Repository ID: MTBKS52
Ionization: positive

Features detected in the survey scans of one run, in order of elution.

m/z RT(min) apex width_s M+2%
715.191 16.49 1.2e1 4 -
707.510 16.49 1.1e1 4 -
554.565 16.50 3.8e1 14 -
595.597 16.50 3.0e1 4 -
567.576 16.50 2.7e1 5 -
250.186 16.50 2.0e1 5 -
453.794 16.50 1.6e1 3 -
393.311 16.50 1.4e1 6 -
627.207 16.50 1.2e1 8 -
520.483 16.51 3.0e1 5 -
605.587 16.51 2.0e1 5 -
508.489 16.51 2.0e1 4 -
171.155 16.51 1.7e1 4 -
496.503 16.51 1.5e1 4 -
698.665 16.51 1.4e1 7 -
564.563 16.52 4.5e1 3 -
582.601 16.52 4.3e1 8 -
560.530 16.52 2.3e1 4 -
676.678 16.52 2.2e1 5 -
637.640 16.52 2.0e1 10 -
547.510 16.52 1.8e1 5 -
140.999 16.52 1.6e1 3 -
640.255 16.52 1.3e1 4 -
558.498 16.52 1.2e1 7 -
534.499 16.52 2.5e1 6 -
556.585 16.52 1.9e1 5 -
571.501 16.52 1.6e1 4 -
634.636 16.53 3.8e1 6 -
184.987 16.53 2.9e1 3 -
630.612 16.53 2.6e1 4 -
614.572 16.53 2.2e1 6 -
521.487 16.53 2.1e1 5 -
633.626 16.53 2.0e1 4 -
565.560 16.53 2.0e1 5 -
102.075 16.53 1.6e1 5 -
541.569 16.53 1.3e1 6 -
594.596 16.54 4.7e1 7 -
636.644 16.54 3.9e1 11 -
662.661 16.54 2.6e1 3 -
545.471 16.54 1.3e1 4 -
566.571 16.55 4.1e1 6 -
690.692 16.55 2.2e1 5 -
449.384 16.55 1.2e1 4 -
608.616 16.56 4.4e1 13 -
658.639 16.56 2.8e1 5 -
217.108 16.56 2.0e1 6 -
660.639 16.57 3.0e1 10 -
510.519 16.57 1.8e1 3 -
584.505 16.57 1.7e1 5 -
229.152 16.57 1.5e1 7 -
622.623 16.57 3.5e1 2 -
184.990 16.57 2.2e1 3 -
596.623 16.58 3.9e1 9 -
550.534 16.58 3.4e1 12 -
661.647 16.58 2.5e1 17 -
443.341 16.58 1.9e1 5 -
514.532 16.58 1.4e1 3 -
536.513 16.59 2.6e1 8 -
630.594 16.59 2.3e1 4 -
558.521 16.59 1.4e1 4 -
679.677 16.60 1.1e1 4 -
566.577 16.61 4.2e1 15 -
604.584 16.61 4.1e1 6 -
674.663 16.61 3.0e1 8 -
522.517 16.61 2.8e1 8 -
688.689 16.61 2.3e1 4 -
692.709 16.61 1.7e1 4 -
611.642 16.61 1.6e1 5 -
573.525 16.61 1.2e1 5 -
185.122 16.61 1.1e1 7 -
552.553 16.62 4.3e1 8 -
620.627 16.62 3.8e1 3 -
170.101 16.62 2.5e1 10 -
171.151 16.62 1.7e1 6 -
481.458 16.62 1.3e1 5 -
621.624 16.63 2.8e1 5 -
540.550 16.63 2.4e1 6 -
464.430 16.63 1.2e1 6 -
568.585 16.63 4.5e1 18 -
580.592 16.63 4.4e1 9 -
103.960 16.63 3.2e1 10 -
576.559 16.63 3.1e1 7 -
496.489 16.63 2.2e1 4 -
505.468 16.63 1.2e1 7 -
543.459 16.63 1.1e1 5 -
700.692 16.64 1.4e1 3 -
105.961 16.64 1.2e1 7 -
650.659 16.65 3.5e1 11 -
619.591 16.65 2.6e1 6 -
422.340 16.65 2.5e1 4 -
143.966 16.65 2.2e1 5 -
484.507 16.65 1.3e1 5 -
494.475 16.65 1.3e1 9 -
105.955 16.65 1.2e1 7 -
167.038 16.66 5.7e1 3 -
436.345 16.66 4.7e1 4 -
129.991 16.66 1.3e1 8 -
578.578 16.67 3.9e1 4 -
648.654 16.67 3.8e1 2 -
146.988 16.67 3.6e1 5 -
